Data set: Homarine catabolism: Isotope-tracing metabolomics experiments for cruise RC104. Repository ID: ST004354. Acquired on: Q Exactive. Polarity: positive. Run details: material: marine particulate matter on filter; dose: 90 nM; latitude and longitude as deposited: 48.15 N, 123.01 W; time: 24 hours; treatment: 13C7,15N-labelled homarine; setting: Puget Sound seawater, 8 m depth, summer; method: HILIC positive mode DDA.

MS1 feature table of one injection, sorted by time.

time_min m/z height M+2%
23.70 264.934 1.1e4 -
23.70 164.930 9.3e3 -
23.70 105.074 8.3e3 -
23.70 284.927 7.8e3 -
23.70 264.909 6.8e3 -
23.72 156.150 3.2e4 -
23.72 368.840 2.6e4 -
23.72 392.855 1.6e4 -
23.72 134.012 1.5e4 -
23.72 97.008 1.1e4 -
23.72 142.948 9.7e3 -
23.72 110.060 8.3e3 -
23.72 166.922 8.3e3 -
23.72 284.920 8.3e3 -
23.75 280.911 3.7e4 -
23.75 326.884 2.9e4 -
23.75 300.904 1.7e4 -
23.75 342.861 1.3e4 -
23.75 540.776 1.3e4 -
23.75 96.056 7.5e3 -
23.77 434.812 2.9e4 -
23.77 474.805 2.2e4 -
23.77 458.827 1.8e4 -
23.77 100.051 1.6e4 -
23.77 324.859 1.1e4 -
23.77 408.833 8.5e3 -
23.77 448.825 8.5e3 -
23.79 102.022 2.0e4 -
23.79 214.901 1.6e4 -
23.79 142.054 1.3e4 -
23.79 436.845 9.5e3 -
23.79 580.768 9.2e3 -
23.79 119.062 7.5e3 -
23.79 132.150 7.0e3 -
23.81 118.035 2.8e4 -
23.81 378.879 1.3e4 -
23.81 182.077 1.1e4 -
23.81 346.883 9.7e3 -
23.81 514.797 9.2e3 -
23.81 294.906 8.3e3 -
23.81 478.826 7.7e3 -
23.81 200.034 7.1e3 -
23.81 498.819 5.8e3 -
23.83 77.039 2.8e4 -
23.83 115.095 1.9e4 -
23.83 530.816 1.6e4 -
23.83 290.884 1.2e4 -
23.83 480.847 1.2e4 -
23.83 170.096 6.0e3 -
23.86 626.830 1.2e4 -
23.86 88.023 9.7e3 -
23.86 181.163 9.3e3 -
23.86 794.794 8.6e3 -
23.86 125.082 8.1e3 -
23.86 159.026 6.7e3 -
23.86 144.077 6.5e3 -
23.86 62.049 6.1e3 -
23.88 586.785 1.5e4 -
23.88 816.776 1.0e4 -
23.88 379.858 8.1e3 -
23.88 153.091 6.4e3 -
23.88 214.254 6.1e3 -
23.90 766.804 1.9e4 -
23.90 118.123 1.6e4 -
23.90 232.113 1.6e4 -
23.90 608.793 1.3e4 -
23.90 229.072 1.3e4 -
23.90 598.838 1.3e4 -
23.90 636.780 1.0e4 -
23.90 217.097 9.1e3 -
23.92 179.010 2.2e4 -
23.92 117.066 2.0e4 -
23.92 839.794 1.6e4 -
23.92 724.812 1.5e4 -
23.92 114.066 1.4e4 -
23.92 117.102 1.4e4 -
23.92 228.105 1.3e4 -
23.92 199.169 1.2e4 -
23.92 94.546 1.2e4 -
23.92 149.060 8.0e3 -
23.92 120.072 6.5e3 -
23.92 97.065 5.8e3 -
23.95 629.839 1.9e4 -
23.95 443.837 1.2e4 -
23.95 702.830 1.1e4 -
23.95 146.081 8.8e3 -
23.97 124.042 4.3e4 -
23.97 304.248 2.6e4 -
23.97 755.813 2.3e4 -
23.97 713.821 1.9e4 -
23.97 71.069 1.7e4 -
23.97 660.838 1.5e4 -
23.97 75.094 1.5e4 -
23.97 117.981 1.1e4 -
23.99 121.973 1.9e4 -
23.99 114.968 1.9e4 -
23.99 564.829 1.6e4 -
23.99 195.088 1.2e4 -
23.99 895.784 1.0e4 -
23.99 95.019 9.8e3 -
